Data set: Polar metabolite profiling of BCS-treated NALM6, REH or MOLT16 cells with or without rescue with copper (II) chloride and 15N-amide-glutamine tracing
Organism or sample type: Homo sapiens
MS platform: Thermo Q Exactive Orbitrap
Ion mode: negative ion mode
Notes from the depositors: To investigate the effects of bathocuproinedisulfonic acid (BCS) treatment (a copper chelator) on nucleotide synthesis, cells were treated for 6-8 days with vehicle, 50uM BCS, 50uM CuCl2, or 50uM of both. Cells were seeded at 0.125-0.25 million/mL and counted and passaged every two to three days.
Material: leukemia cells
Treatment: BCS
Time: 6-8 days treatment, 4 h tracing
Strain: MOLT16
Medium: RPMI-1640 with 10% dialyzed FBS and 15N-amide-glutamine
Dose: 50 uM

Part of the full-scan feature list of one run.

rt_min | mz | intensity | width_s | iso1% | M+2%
12.43 | 111.011 | 1.1e6 | 64 | 7 | -
12.43 | 310.989 | 6.2e5 | 14 | 7 | 6
12.43 | 604.072 | 2.5e5 | 12 | 25 | -
12.43 | 164.030 | 1.5e5 | 15 | - | -
12.46 | 277.057 | 1.9e5 | 17 | - | -
12.48 | 135.032 | 2.1e6 | 9 | - | -
12.48 | 477.101 | 4.6e5 | 18 | - | -
12.48 | 426.071 | 2.0e5 | 29 | - | -
12.48 | 505.042 | 1.6e5 | 26 | - | -
12.51 | 481.978 | 1.7e6 | 17 | 25 | 5
12.51 | 252.470 | 2.1e5 | 11 | - | -
12.51 | 219.016 | 1.9e5 | 17 | - | -
12.51 | 201.042 | 1.9e5 | 17 | - | -
12.51 | 402.012 | 1.9e5 | 18 | - | -
12.53 | 251.471 | 7.8e5 | 17 | 35 | -
12.53 | 449.059 | 2.4e5 | 17 | - | -
12.53 | 503.947 | 5.4e5 | 15 | 45 | 18
12.53 | 363.039 | 3.5e5 | 24 | - | -
12.56 | 382.064 | 8.0e5 | 14 | 15 | -
12.56 | 421.064 | 3.5e5 | 17 | 21 | -
12.56 | 369.000 | 2.5e5 | 17 | - | -
12.56 | 335.027 | 1.4e5 | 30 | - | -
12.56 | 246.026 | 1.4e5 | 17 | - | -
12.58 | 274.058 | 3.7e5 | 12 | 12 | -
12.58 | 381.049 | 1.3e6 | 14 | - | -
12.58 | 247.010 | 6.4e5 | 12 | - | -
12.58 | 333.047 | 2.0e5 | 30 | 21 | -
12.58 | 130.034 | 1.6e5 | 11 | - | -
12.58 | 202.037 | 1.5e5 | 18 | - | -
12.61 | 360.058 | 3.3e5 | 14 | 17 | -
12.61 | 287.053 | 1.4e5 | 12 | - | -
12.63 | 337.042 | 4.2e5 | 27 | - | -
12.63 | 286.069 | 1.1e6 | 11 | - | -
12.63 | 380.053 | 4.2e5 | 12 | - | -
12.63 | 326.061 | 4.0e5 | 12 | 12 | -
12.63 | 140.037 | 3.9e5 | 12 | - | -
12.63 | 154.986 | 2.7e5 | 9 | - | -
12.63 | 166.016 | 2.6e5 | 12 | - | -
12.63 | 184.027 | 2.2e5 | 15 | - | -
12.63 | 243.063 | 1.7e5 | 9 | - | -
12.63 | 351.058 | 1.6e5 | 18 | - | -
12.63 | 352.053 | 1.4e5 | 28 | - | -
12.66 | 128.037 | 1.0e6 | 141 | - | -
12.66 | 108.001 | 3.7e5 | 8 | - | -
12.66 | 382.053 | 1.7e5 | 14 | - | -
12.66 | 261.073 | 1.7e5 | 9 | - | -
12.68 | 76.970 | 5.4e5 | 191 | - | -
12.68 | 359.027 | 2.8e5 | 14 | - | -
12.68 | 330.047 | 2.4e5 | 12 | - | -
12.68 | 164.019 | 2.2e5 | 17 | - | -
12.68 | 491.080 | 1.8e5 | 27 | 45 | -
12.68 | 452.106 | 1.6e5 | 37 | - | -
12.71 | 151.995 | 1.1e6 | 17 | - | -
12.71 | 197.914 | 1.1e6 | 17 | 7 | -
12.71 | 135.988 | 9.2e5 | 17 | - | -
12.71 | 138.988 | 7.6e5 | 17 | - | -
12.71 | 319.031 | 7.0e5 | 17 | - | -
12.71 | 390.069 | 4.0e5 | 14 | - | -
12.71 | 153.948 | 3.3e5 | 17 | - | -
12.71 | 93.035 | 2.1e5 | 59 | - | -
12.71 | 94.996 | 1.8e5 | 12 | - | -
12.73 | 135.032 | 2.1e6 | 15 | - | -
12.73 | 108.005 | 1.5e6 | 14 | 10 | 8
12.73 | 219.969 | 9.9e5 | 18 | 9 | -
12.73 | 136.996 | 8.0e5 | 18 | - | -
12.73 | 257.982 | 6.3e5 | 3 | 9 | 11
12.73 | 108.994 | 3.9e5 | 17 | - | -
12.73 | 458.904 | 3.2e5 | 16 | - | -
12.73 | 259.962 | 2.7e5 | 11 | - | -
12.73 | 125.008 | 2.7e5 | 17 | - | -
12.73 | 214.986 | 2.5e5 | 17 | - | -
12.73 | 291.037 | 2.2e5 | 20 | - | -
12.73 | 215.979 | 1.9e5 | 11 | - | -
12.73 | 126.988 | 1.8e5 | 18 | - | -
12.73 | 440.946 | 1.7e5 | 12 | - | -
12.73 | 167.990 | 1.6e5 | 18 | - | -
12.73 | 265.021 | 1.6e5 | 3 | - | -
12.73 | 131.000 | 1.5e5 | 45 | - | -
12.75 | 418.964 | 6.6e5 | 12 | 18 | 12
12.76 | 197.997 | 2.0e6 | 17 | - | -
12.76 | 197.980 | 1.5e6 | 17 | - | -
12.76 | 168.985 | 7.6e5 | 18 | - | -
12.76 | 107.993 | 6.6e5 | 17 | - | -
12.76 | 98.490 | 6.0e5 | 18 | - | -
12.76 | 339.058 | 3.4e5 | 16 | 8 | -
12.76 | 197.970 | 3.2e5 | 12 | - | -
12.76 | 154.048 | 3.2e5 | 9 | - | -
12.76 | 309.965 | 2.3e5 | 12 | - | -
12.76 | 378.049 | 2.3e5 | 42 | - | -
12.76 | 199.172 | 2.2e5 | 126 | - | -
12.76 | 372.058 | 2.2e5 | 11 | - | -
12.76 | 259.046 | 1.7e5 | 16 | - | -
12.76 | 201.983 | 1.6e5 | 23 | - | -
12.76 | 235.943 | 1.5e5 | 21 | - | -
12.76 | 320.035 | 1.4e5 | 12 | - | -
12.78 | 461.059 | 1.2e6 | 14 | 21 | -
12.78 | 108.001 | 4.4e5 | 12 | - | -
12.78 | 139.995 | 3.0e5 | 17 | - | -
12.78 | 287.042 | 1.8e5 | 14 | 7 | -
12.78 | 122.027 | 1.5e5 | 182 | - | -
12.81 | 169.993 | 8.9e5 | 68 | - | -
12.81 | 153.992 | 4.5e5 | 9 | - | -
12.81 | 349.042 | 3.5e5 | 12 | - | -
12.81 | 226.019 | 2.4e5 | 28 | - | -
12.81 | 251.042 | 2.0e5 | 18 | - | -
12.81 | 115.042 | 1.6e5 | 461 | - | -
12.83 | 99.009 | 5.5e5 | 361 | - | -
12.83 | 154.051 | 1.8e5 | 6 | - | -
12.83 | 137.037 | 1.5e5 | 373 | - | -
12.83 | 383.048 | 1.4e5 | 17 | - | -
12.83 | 112.990 | 1.4e5 | 8 | - | -
12.86 | 337.960 | 2.7e5 | 12 | 15 | -
12.86 | 375.069 | 2.3e5 | 16 | 19 | -
12.88 | 117.021 | 5.4e5 | 12 | - | -
12.91 | 236.998 | 2.9e5 | 21 | - | -
12.91 | 304.032 | 1.5e5 | 14 | - | -
12.91 | 346.042 | 1.4e5 | 18 | - | -
12.93 | 134.995 | 2.6e5 | 21 | - | -
12.93 | 197.916 | 2.0e5 | 9 | - | -
12.93 | 153.992 | 2.0e5 | 8 | - | -
12.96 | 115.078 | 1.6e5 | 426 | - | -
12.98 | 427.054 | 2.8e5 | 21 | 21 | -
13.01 | 135.032 | 1.2e6 | 8 | - | -
13.01 | 172.027 | 4.1e5 | 48 | - | -
13.01 | 509.079 | 1.4e5 | 23 | 32 | -
13.03 | 256.956 | 1.1e6 | 19 | - | -
13.03 | 116.001 | 1.9e5 | 44 | - | -
13.03 | 238.968 | 1.6e5 | 23 | - | -
13.03 | 116.988 | 1.5e5 | 20 | - | -
13.11 | 337.042 | 8.8e5 | 16 | 12 | -
13.11 | 138.967 | 5.2e5 | 24 | - | -
13.14 | 135.032 | 1.0e6 | 6 | - | -
13.14 | 87.009 | 6.0e5 | 176 | - | -
13.14 | 112.990 | 1.9e5 | 18 | - | -
13.14 | 116.989 | 1.5e5 | 17 | - | -
13.14 | 171.141 | 1.4e5 | 373 | - | -
13.16 | 521.985 | 1.6e6 | 17 | 15 | 4
13.16 | 271.474 | 4.4e5 | 20 | 26 | -
13.16 | 579.029 | 2.8e5 | 13 | - | -
13.16 | 178.959 | 1.9e5 | 29 | - | -
13.18 | 543.954 | 1.1e6 | 20 | 29 | 20
13.21 | 339.034 | 1.5e5 | 14 | - | -
13.24 | 141.021 | 5.5e5 | 20 | 7 | -
13.24 | 117.021 | 3.7e5 | 23 | - | -
13.26 | 312.037 | 7.3e5 | 17 | 14 | 3
13.29 | 345.058 | 1.1e6 | 14 | 16 | 3
13.29 | 112.990 | 1.7e5 | 6 | - | -
13.31 | 219.016 | 6.6e5 | 15 | 10 | -
13.31 | 315.995 | 1.4e5 | 18 | - | -
13.34 | 289.021 | 1.9e5 | 15 | 10 | -
13.37 | 349.042 | 6.3e5 | 18 | 14 | 3
13.39 | 518.091 | 5.4e5 | 15 | 21 | -
13.42 | 231.016 | 2.5e5 | 15 | 16 | -
13.44 | 135.032 | 1.0e6 | 17 | - | -
13.44 | 159.031 | 2.2e5 | 15 | - | -
13.44 | 245.031 | 2.0e5 | 15 | 11 | -
13.44 | 112.990 | 1.7e5 | 11 | - | -
13.49 | 346.043 | 1.9e5 | 18 | - | -
13.51 | 259.010 | 2.4e5 | 15 | - | -
13.54 | 135.032 | 9.9e5 | 269 | - | -
13.54 | 313.005 | 3.8e5 | 52 | - | -
13.54 | 187.967 | 1.6e5 | 15 | - | -
13.62 | 337.042 | 7.7e5 | 23 | 12 | 3
13.62 | 229.960 | 3.4e5 | 22 | 8 | -
13.67 | 394.064 | 1.5e5 | 16 | - | -
13.70 | 370.956 | 1.5e5 | 15 | 18 | -
13.72 | 229.977 | 2.4e5 | 79 | 7 | -
13.72 | 292.979 | 2.1e5 | 15 | - | -
13.75 | 343.043 | 1.9e5 | 23 | 11 | -
13.85 | 345.059 | 9.4e5 | 14 | 15 | 4
13.85 | 319.032 | 5.0e5 | 18 | - | -
13.90 | 373.042 | 2.1e5 | 14 | - | -
13.93 | 320.063 | 1.0e6 | 11 | 11 | 2
13.93 | 302.053 | 4.7e5 | 13 | 14 | -
13.93 | 342.045 | 2.0e5 | 12 | - | -
13.95 | 435.079 | 1.7e5 | 47 | 24 | -
14.00 | 273.062 | 1.6e5 | 17 | 16 | -
14.00 | 217.036 | 1.4e5 | 23 | - | -
14.03 | 335.063 | 3.9e5 | 20 | 15 | 5
14.03 | 145.100 | 2.1e5 | 21 | - | -
14.03 | 275.042 | 1.7e5 | 17 | - | -
14.05 | 153.114 | 2.1e5 | 23 | - | -
14.05 | 424.055 | 2.1e5 | 17 | 17 | -
14.08 | 290.024 | 6.7e5 | 14 | 17 | -
14.08 | 364.992 | 1.9e5 | 3 | 17 | 11
14.13 | 308.027 | 1.4e5 | 14 | 11 | -
14.13 | 112.990 | 1.4e5 | 11 | - | -
14.36 | 198.956 | 1.9e5 | 319 | - | -
14.44 | 112.990 | 1.5e5 | 20 | - | -
14.46 | 347.027 | 1.2e6 | 18 | 14 | 3
14.49 | 380.048 | 1.4e5 | 82 | - | -
14.56 | 235.080 | 3.5e5 | 29 | - | -
14.59 | 172.959 | 1.3e6 | 291 | - | -
14.59 | 154.949 | 5.3e5 | 293 | - | -
14.59 | 173.959 | 1.4e5 | 270 | - | -
14.61 | 450.090 | 1.5e5 | 20 | 20 | -
14.61 | 131.084 | 1.9e6 | 23 | - | -
14.61 | 195.088 | 9.4e5 | 26 | - | -
14.61 | 369.199 | 5.2e5 | 17 | 13 | -
14.61 | 128.001 | 5.1e5 | 21 | - | -
14.61 | 178.061 | 4.7e5 | 26 | 7 | -
14.61 | 156.079 | 1.8e5 | 21 | - | -
14.64 | 183.114 | 1.6e6 | 23 | - | -
14.66 | 205.096 | 2.1e5 | 29 | - | -
14.66 | 379.207 | 1.8e5 | 17 | - | -
14.69 | 138.095 | 3.4e5 | 21 | - | -
14.71 | 301.051 | 1.9e5 | 32 | - | -
14.76 | 194.907 | 4.0e5 | 49 | - | -
14.76 | 116.930 | 4.0e5 | 41 | - | -
14.86 | 128.037 | 7.8e5 | 40 | - | -
14.86 | 127.005 | 4.0e5 | 40 | 6 | -
14.94 | 254.983 | 3.4e5 | 14 | 5 | 5
15.12 | 170.011 | 2.2e5 | 140 | - | -
15.25 | 214.001 | 5.8e5 | 122 | - | -
15.42 | 384.004 | 1.5e5 | 17 | 16 | -
15.45 | 141.021 | 1.8e5 | 19 | - | -
15.66 | 127.005 | 3.4e5 | 101 | - | -
15.66 | 166.056 | 2.3e5 | 413 | - | -
15.71 | 213.983 | 1.1e6 | 31 | - | -
15.83 | 432.943 | 1.4e5 | 18 | - | -
16.05 | 335.009 | 2.2e5 | 22 | 13 | -
16.12 | 141.003 | 1.7e5 | 19 | - | -
16.23 | 258.922 | 3.1e5 | 297 | - | -
16.25 | 298.914 | 1.9e5 | 219 | - | -
16.50 | 363.978 | 3.2e5 | 17 | 12 | -
16.61 | 320.896 | 1.6e5 | 230 | - | -
16.72 | 381.989 | 1.8e5 | 20 | 15 | -
17.00 | 232.926 | 2.5e5 | 240 | - | -
17.34 | 406.903 | 2.6e5 | 175 | - | -
17.79 | 250.949 | 2.9e5 | 207 | - | -
17.85 | 328.926 | 4.2e5 | 222 | - | -
17.85 | 100.986 | 2.4e5 | 295 | - | -
17.87 | 314.887 | 2.2e5 | 187 | - | -
18.06 | 172.972 | 1.9e5 | 218 | - | -
18.34 | 94.993 | 3.7e5 | 167 | - | -
18.42 | 254.920 | 2.0e5 | 158 | - | -
18.47 | 154.961 | 1.8e5 | 204 | - | -
18.52 | 204.914 | 2.0e5 | 227 | - | -
18.55 | 365.993 | 1.9e5 | 24 | - | -
18.57 | 246.931 | 1.8e5 | 102 | - | -
18.59 | 376.862 | 1.5e5 | 74 | - | -
18.60 | 180.960 | 2.1e5 | 221 | - | -
18.65 | 244.907 | 2.1e5 | 89 | - | -
18.65 | 310.878 | 1.9e5 | 28 | - | -
18.78 | 384.877 | 1.7e5 | 6 | - | -
18.81 | 852.716 | 1.5e5 | 7 | - | -
18.83 | 129.032 | 3.3e5 | 490 | - | -
18.85 | 140.980 | 1.6e6 | 6 | - | -
18.88 | 200.959 | 1.7e5 | 13 | - | -
18.88 | 732.428 | 1.5e5 | 7 | - | -
18.88 | 122.964 | 1.4e5 | 4 | - | -
18.90 | 228.923 | 2.8e5 | 3 | - | -
18.90 | 109.042 | 2.4e5 | 33 | - | -
18.90 | 873.711 | 1.5e5 | 10 | - | -
18.90 | 817.398 | 1.5e5 | 6 | - | -
18.93 | 228.942 | 6.4e5 | 4 | - | -
18.93 | 966.013 | 3.9e5 | 17 | - | -
18.93 | 122.964 | 3.3e5 | 7 | - | -
18.93 | 825.395 | 2.8e5 | 6 | - | -
18.93 | 845.725 | 2.0e5 | 4 | - | -
18.93 | 944.357 | 1.5e5 | 10 | - | -
18.95 | 163.016 | 4.4e5 | 12 | - | -
18.95 | 789.739 | 3.2e5 | 12 | 90 | -
18.95 | 860.381 | 2.9e5 | 9 | - | -
18.95 | 123.005 | 2.0e5 | 12 | - | -
18.95 | 212.003 | 1.6e5 | 6 | - | -
18.98 | 82.975 | 1.3e6 | 9 | - | -
18.98 | 162.954 | 7.7e5 | 6 | - | -
18.98 | 228.917 | 2.3e5 | 4 | - | -
18.98 | 189.008 | 1.5e5 | 12 | - | -
19.00 | 180.928 | 7.3e5 | 32 | - | -
19.00 | 163.996 | 4.6e5 | 28 | - | -
19.00 | 228.841 | 4.5e5 | 9 | - | -
19.00 | 449.862 | 2.2e5 | 22 | - | -
19.00 | 91.638 | 1.9e5 | 6 | - | -
19.00 | 228.911 | 1.7e5 | 12 | - | -
19.00 | 386.881 | 1.6e5 | 6 | - | -
19.02 | 295.035 | 1.4e5 | 10 | - | -
19.02 | 162.954 | 1.0e6 | 13 | - | -
19.02 | 683.441 | 8.8e5 | 26 | - | -
19.02 | 860.047 | 8.3e5 | 45 | - | -
19.02 | 970.683 | 8.1e5 | 22 | - | -
19.02 | 362.892 | 6.3e5 | 25 | - | -
19.02 | 124.003 | 4.9e5 | 19 | - | -
19.02 | 91.639 | 4.7e5 | 14 | - | -
19.02 | 838.392 | 4.0e5 | 7 | - | -
19.02 | 168.963 | 3.3e5 | 30 | - | -
19.02 | 288.888 | 2.5e5 | 23 | - | -
19.02 | 354.860 | 2.1e5 | 20 | - | -
19.02 | 401.076 | 1.7e5 | 4 | - | -
19.02 | 76.200 | 1.7e5 | 9 | - | -
19.02 | 694.761 | 1.5e5 | 6 | - | -
19.02 | 294.931 | 1.4e5 | 9 | - | -
19.02 | 697.440 | 1.4e5 | 17 | - | -
19.05 | 189.944 | 1.5e6 | 32 | - | -
19.05 | 246.899 | 7.3e5 | 28 | - | -
19.05 | 294.890 | 4.9e5 | 23 | - | -
19.05 | 228.948 | 4.6e5 | 10 | - | -
19.05 | 633.796 | 4.4e5 | 18 | - | -
19.05 | 122.964 | 3.9e5 | 6 | - | -
19.05 | 165.975 | 3.6e5 | 20 | - | -
19.05 | 378.887 | 3.5e5 | 18 | - | -
19.05 | 79.865 | 2.9e5 | 9 | - | -
19.05 | 866.719 | 2.5e5 | 9 | - | -
19.05 | 294.771 | 2.2e5 | 12 | - | -
19.05 | 684.108 | 2.0e5 | 6 | - | -
19.05 | 601.807 | 2.0e5 | 7 | - | -
19.05 | 400.656 | 1.9e5 | 9 | - | -
19.07 | 230.937 | 2.1e6 | 28 | - | -
19.07 | 163.965 | 1.9e6 | 30 | - | -
19.07 | 526.829 | 1.7e6 | 22 | 8 | -
19.07 | 825.730 | 1.4e6 | 23 | - | -
19.07 | 295.406 | 1.0e6 | 21 | - | -
19.07 | 547.829 | 8.4e5 | 22 | - | -
19.07 | 732.093 | 7.3e5 | 30 | - | -
19.07 | 739.260 | 7.2e5 | 29 | - | -
19.07 | 400.896 | 7.0e5 | 23 | - | -
19.07 | 792.242 | 6.6e5 | 20 | - | -
19.07 | 156.956 | 6.6e5 | 26 | - | -
19.07 | 164.979 | 6.3e5 | 38 | - | -
19.07 | 898.207 | 4.3e5 | 29 | - | -
19.07 | 402.885 | 3.7e5 | 22 | - | -
19.07 | 82.973 | 3.7e5 | 26 | - | -
19.07 | 458.828 | 3.3e5 | 16 | - | -
19.07 | 454.352 | 3.1e5 | 16 | - | -
19.07 | 182.924 | 3.1e5 | 19 | - | -
19.07 | 248.896 | 2.9e5 | 10 | - | -
19.07 | 400.833 | 2.8e5 | 22 | - | -
19.07 | 220.919 | 2.5e5 | 12 | - | -
19.07 | 648.119 | 2.4e5 | 12 | - | -
19.07 | 294.882 | 2.3e5 | 23 | - | -
19.07 | 103.414 | 2.3e5 | 10 | - | -
19.07 | 655.291 | 2.3e5 | 14 | - | -
19.07 | 102.991 | 2.0e5 | 16 | - | -
19.07 | 83.726 | 1.9e5 | 28 | - | -
19.09 | 402.873 | 1.9e6 | 23 | 10 | -
19.09 | 352.863 | 6.5e5 | 25 | - | -
19.09 | 468.856 | 3.6e5 | 19 | - | -
19.09 | 653.796 | 2.7e5 | 20 | - | -
19.09 | 481.888 | 2.6e5 | 20 | - | -
19.10 | 272.922 | 2.0e6 | 14 | - | -
19.10 | 310.936 | 1.9e6 | 25 | - | -
19.10 | 441.865 | 1.9e6 | 25 | - | -
19.10 | 877.709 | 1.8e6 | 25 | 19 | -
19.10 | 376.907 | 1.7e6 | 21 | - | -
19.10 | 802.738 | 1.2e6 | 28 | - | -
19.10 | 416.900 | 1.2e6 | 24 | 8 | -
19.10 | 789.405 | 1.1e6 | 20 | - | -
19.10 | 719.264 | 1.0e6 | 20 | - | -
19.10 | 277.925 | 9.9e5 | 25 | - | -
19.10 | 864.718 | 9.4e5 | 22 | - | -
19.10 | 256.928 | 8.5e5 | 27 | - | -
19.10 | 171.962 | 8.3e5 | 28 | - | -
19.10 | 654.789 | 7.5e5 | 17 | - | -
19.10 | 560.317 | 7.1e5 | 20 | 87 | -
19.10 | 343.897 | 6.3e5 | 20 | - | -
19.10 | 163.016 | 5.9e5 | 25 | - | -
19.10 | 188.931 | 5.1e5 | 14 | - | -
19.10 | 392.856 | 5.0e5 | 17 | - | -
19.10 | 124.973 | 5.0e5 | 33 | - | -
19.10 | 229.024 | 4.9e5 | 8 | - | -
19.10 | 237.933 | 4.7e5 | 20 | - | -
19.10 | 294.918 | 4.6e5 | 22 | - | -
19.10 | 306.922 | 3.2e5 | 17 | - | -
19.10 | 522.864 | 3.1e5 | 13 | - | -
19.10 | 759.760 | 3.0e5 | 7 | - | -
19.10 | 116.964 | 2.5e5 | 32 | - | -
19.10 | 244.964 | 2.4e5 | 18 | - | -
19.10 | 99.007 | 2.4e5 | 19 | - | -
19.10 | 401.082 | 2.2e5 | 7 | - | -
19.10 | 295.038 | 2.2e5 | 22 | - | -
19.10 | 189.009 | 2.0e5 | 23 | - | -
19.10 | 109.042 | 2.0e5 | 19 | - | -
19.10 | 70.313 | 1.9e5 | 9 | - | -
19.10 | 85.752 | 1.8e5 | 9 | - | -
19.10 | 375.870 | 1.8e5 | 26 | - | -
19.10 | 73.728 | 1.8e5 | 25 | - | -
19.10 | 661.450 | 1.7e5 | 24 | - | -
19.10 | 383.890 | 1.6e5 | 20 | - | -
19.10 | 620.813 | 1.4e5 | 10 | - | -
19.12 | 294.887 | 6.3e5 | 26 | - | -
19.12 | 420.865 | 2.6e5 | 22 | - | -
19.12 | 652.790 | 2.3e6 | 23 | - | -
19.12 | 844.723 | 2.1e6 | 26 | - | -
19.12 | 203.988 | 2.0e6 | 35 | - | -
19.12 | 897.705 | 1.7e6 | 20 | - | -
19.12 | 164.966 | 1.7e6 | 30 | - | -
19.12 | 613.801 | 1.5e6 | 23 | - | -
19.12 | 666.282 | 1.3e6 | 16 | - | -
19.12 | 162.967 | 1.2e6 | 25 | - | -
19.12 | 484.851 | 1.1e6 | 25 | - | -
19.12 | 950.687 | 1.0e6 | 23 | - | -
19.12 | 162.955 | 9.8e5 | 16 | - | -
19.12 | 686.278 | 9.3e5 | 16 | 63 | -
19.12 | 895.369 | 8.1e5 | 36 | - | -
19.12 | 286.891 | 6.3e5 | 26 | - | -
19.12 | 792.743 | 3.7e5 | 23 | - | -
19.12 | 315.402 | 3.6e5 | 13 | - | -
19.12 | 683.775 | 3.5e5 | 10 | - | -
19.12 | 803.071 | 3.2e5 | 17 | - | -
